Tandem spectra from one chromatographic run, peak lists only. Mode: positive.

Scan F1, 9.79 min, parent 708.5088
706.516	8
665.466	6
664.460	18
663.445	34
609.396	17
608.391	25
607.392	72
607.281	6
552.332	32
551.332	100
496.263	29
496.223	15
495.258	71
439.205	25

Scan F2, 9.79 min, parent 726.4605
726.462	1
688.444	1
687.441	11
686.438	44
685.435	100

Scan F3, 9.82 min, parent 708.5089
708.516	8
705.625	6
664.441	11
663.460	28
663.384	6
608.393	27
607.392	42
552.333	29
552.260	6
551.328	100
496.273	26
495.266	82
439.198	7
200.955	10

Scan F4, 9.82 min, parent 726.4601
726.461	2
703.445	1
688.444	2
687.441	10
686.438	45
685.434	100

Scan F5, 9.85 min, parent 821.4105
818.643	5
818.546	5
726.475	4
687.461	7
686.439	41
685.435	100
463.232	4
287.196	4
226.950	7
216.921	4
184.072	14
162.102	4
158.967	5
95.091	5

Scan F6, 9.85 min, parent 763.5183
761.585	7
761.539	4
760.590	3
226.951	10
216.924	4
185.080	11
184.074	100
184.027	3
125.004	4
102.128	8
102.082	3
102.061	3
101.073	25
101.045	6

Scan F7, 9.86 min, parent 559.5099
559.514	100
557.426	2
557.371	2
556.552	2
521.368	2
433.225	2
304.228	2
264.238	3
253.111	3
226.946	5
219.183	2
216.921	3
158.962	2
135.003	2

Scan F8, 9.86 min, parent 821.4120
819.602	9
818.620	6
756.587	6
751.624	8
687.426	15
686.429	42
686.313	7
685.435	100
363.226	6
226.958	9
216.927	14
184.069	20
158.964	14
141.144	6

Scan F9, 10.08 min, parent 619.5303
619.524	66
617.505	45
617.456	26
617.408	28
558.029	13
542.002	13
540.005	100
477.977	24
455.986	14
415.974	15
413.972	19
393.979	25
335.250	17
329.962	13

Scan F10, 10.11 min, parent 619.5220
619.517	100
617.494	42
616.549	23
616.518	22
557.996	19
541.017	19
540.006	67
477.978	17
457.982	19
415.956	18
411.982	16
351.951	17
333.219	31
211.097	25

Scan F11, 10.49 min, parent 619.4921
619.492	100
617.541	16
617.487	24
558.019	21
541.000	14
540.007	37
539.927	13
478.987	15
477.986	22
415.969	17
415.831	12
413.969	19
331.952	12
169.198	12

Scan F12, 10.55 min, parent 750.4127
748.617	7
747.627	6
747.585	6
712.377	21
712.291	5
711.384	51
710.393	35
710.202	6
709.386	100
709.165	7
709.093	4
693.327	4
679.573	4
226.951	8

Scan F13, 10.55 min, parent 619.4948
619.489	99
617.583	33
617.477	39
617.446	30
558.025	28
540.007	100
539.913	27
478.005	42
477.971	65
457.977	28
455.989	23
393.981	25
373.953	23
340.361	24

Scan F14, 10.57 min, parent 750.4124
748.524	2
713.388	4
712.386	20
712.330	4
711.382	38
711.281	5
710.388	50
710.231	2
709.383	100
709.221	3
695.349	3
694.356	3
693.354	3
270.977	3

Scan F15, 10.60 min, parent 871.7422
871.736	100
869.705	18
869.653	9
869.545	9
868.658	13
799.682	10
615.505	12
615.431	8
615.385	12
322.245	15
321.235	42
226.947	9
184.073	8
158.963	10

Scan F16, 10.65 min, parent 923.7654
923.769	100
921.633	8
669.535	8
643.517	8
642.517	18
641.522	13
641.417	7
639.475	16
627.521	8
362.907	7
347.237	8
321.233	20
319.216	30
226.946	14

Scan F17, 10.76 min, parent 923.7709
923.775	100
855.730	7
642.526	7
641.518	15
639.507	9
639.470	8
549.493	7
362.896	8
347.260	9
321.240	24
320.233	7
319.224	21
226.950	13
124.115	8

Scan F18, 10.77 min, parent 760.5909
758.592	6
757.580	7
691.550	5
691.507	4
673.486	4
317.249	5
233.086	5
226.948	12
216.914	6
188.041	4
185.074	12
184.073	100
158.963	6
135.003	4

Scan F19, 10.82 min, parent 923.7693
923.770	100
855.771	8
853.680	6
852.700	5
644.532	6
643.454	5
642.501	11
641.511	9
639.516	6
347.237	6
321.230	14
319.223	21
226.950	22
158.958	7

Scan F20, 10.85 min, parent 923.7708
923.767	100
852.692	11
643.554	8
642.514	13
641.517	32
639.498	16
625.511	8
605.543	8
321.245	17
320.227	7
319.223	15
293.213	7
226.951	16
158.968	12

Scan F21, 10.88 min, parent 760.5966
758.600	7
757.587	7
694.428	5
693.604	8
692.626	20
692.533	5
621.544	4
505.341	5
420.902	4
374.120	5
226.958	13
216.914	8
185.074	12
184.074	100

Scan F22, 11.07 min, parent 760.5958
760.599	5
758.682	6
693.625	5
692.644	7
692.609	5
360.033	5
359.019	8
299.072	7
226.956	7
225.043	5
216.920	5
185.076	15
184.073	100
167.046	6

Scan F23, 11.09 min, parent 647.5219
647.522	100
645.550	8
645.498	5
265.224	2
263.987	2
226.950	4
181.162	2
174.955	2
158.974	3
135.001	2

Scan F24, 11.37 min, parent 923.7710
923.772	100
643.551	5
641.515	9
641.489	8
641.427	4
640.472	10
639.476	12
628.483	5
611.414	4
605.554	5
321.232	7
320.224	10
319.226	28
226.955	4

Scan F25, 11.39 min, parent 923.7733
923.771	100
642.481	5
641.506	10
640.528	6
640.490	9
639.485	13
515.988	4
362.938	5
322.247	5
319.222	23
294.946	5
226.937	5
158.966	4
146.988	5

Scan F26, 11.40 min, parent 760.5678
760.578	9
757.615	8
579.530	6
503.219	5
492.577	5
360.306	6
351.198	7
270.963	7
226.948	18
201.952	6
185.058	9
184.073	100
158.968	10

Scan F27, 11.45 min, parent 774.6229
771.646	8
708.641	15
707.634	43
707.519	7
706.635	100
706.532	7
702.635	6
420.903	8
362.938	6
290.132	6
226.954	19
196.093	6
184.074	18
158.954	8

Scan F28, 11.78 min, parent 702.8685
700.544	4
434.159	4
362.924	5
335.180	6
294.938	13
228.949	4
226.952	100
226.903	9
184.076	5
162.007	4
158.963	30
127.045	4

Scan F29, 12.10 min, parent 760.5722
757.559	3
689.602	3
430.907	4
420.882	6
336.924	4
294.943	4
284.903	3
226.953	19
218.923	5
216.921	14
185.078	4
184.074	100
184.011	3
158.961	5

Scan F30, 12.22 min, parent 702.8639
498.905	2
430.914	4
430.846	1
362.924	9
362.858	2
294.930	4
228.960	1
227.956	4
226.951	100
184.073	17
158.965	22

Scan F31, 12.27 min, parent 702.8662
430.912	2
362.923	5
362.848	1
352.900	1
294.937	2
227.947	1
226.950	65
200.953	2
186.083	1
185.076	5
184.073	100
158.966	12
125.000	3

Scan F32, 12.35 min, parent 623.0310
623.030	74
558.018	40
541.014	17
540.006	100
539.918	11
477.989	44
475.995	21
457.989	9
455.980	29
415.972	19
413.970	22
393.971	33
331.957	13
269.936	10

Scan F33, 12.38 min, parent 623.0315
623.035	100
558.017	27
540.010	88
478.978	10
477.984	38
475.989	24
455.985	25
415.970	15
413.976	12
393.968	25
353.954	10
331.954	20
329.960	9
245.939	9

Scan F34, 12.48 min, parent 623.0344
623.035	91
558.017	30
541.007	12
540.003	100
477.986	37
475.994	18
457.986	8
455.987	18
415.968	13
413.978	12
393.970	24
351.958	9
331.954	16
289.946	9

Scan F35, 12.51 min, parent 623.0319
623.032	91
558.020	31
541.011	15
540.006	100
477.991	40
475.993	24
457.983	8
455.984	25
415.970	13
413.979	19
393.969	25
351.957	9
331.952	14
289.943	11

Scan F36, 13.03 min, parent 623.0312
623.031	91
558.017	32
541.011	13
540.005	100
477.989	45
475.991	25
457.984	7
455.987	19
415.971	15
413.976	15
393.969	22
351.960	9
331.955	13
289.943	9

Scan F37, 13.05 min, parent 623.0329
623.032	83
558.018	38
541.004	10
540.004	100
477.990	46
475.990	25
457.980	6
455.989	19
415.972	18
413.974	15
393.972	26
351.959	9
331.952	12
289.944	10

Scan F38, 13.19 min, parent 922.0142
922.020	100
789.967	11
677.969	7
653.336	6
622.035	6
302.144	7
301.128	14
301.089	9
162.054	5

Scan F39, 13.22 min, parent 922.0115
922.006	100
622.028	5
301.142	22

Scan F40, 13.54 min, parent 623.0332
623.032	87
558.017	35
541.012	12
540.008	100
477.989	40
475.993	26
457.984	8
455.988	24
415.973	16
413.975	15
393.971	24
351.960	10
331.955	15
289.944	7

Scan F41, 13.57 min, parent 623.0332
623.033	91
558.021	31
541.007	12
540.006	100
477.988	37
475.992	20
457.983	7
455.987	19
415.970	12
413.975	12
393.970	23
351.959	9
331.955	12
289.942	8

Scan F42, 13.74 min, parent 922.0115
922.013	100
790.022	5
644.020	9
349.077	5
301.139	13

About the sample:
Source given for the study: animalia
Instrument: maXis
Preparation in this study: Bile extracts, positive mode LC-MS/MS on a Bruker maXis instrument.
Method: positive mode LC-MS/MS, maXis
Material: bile
Project: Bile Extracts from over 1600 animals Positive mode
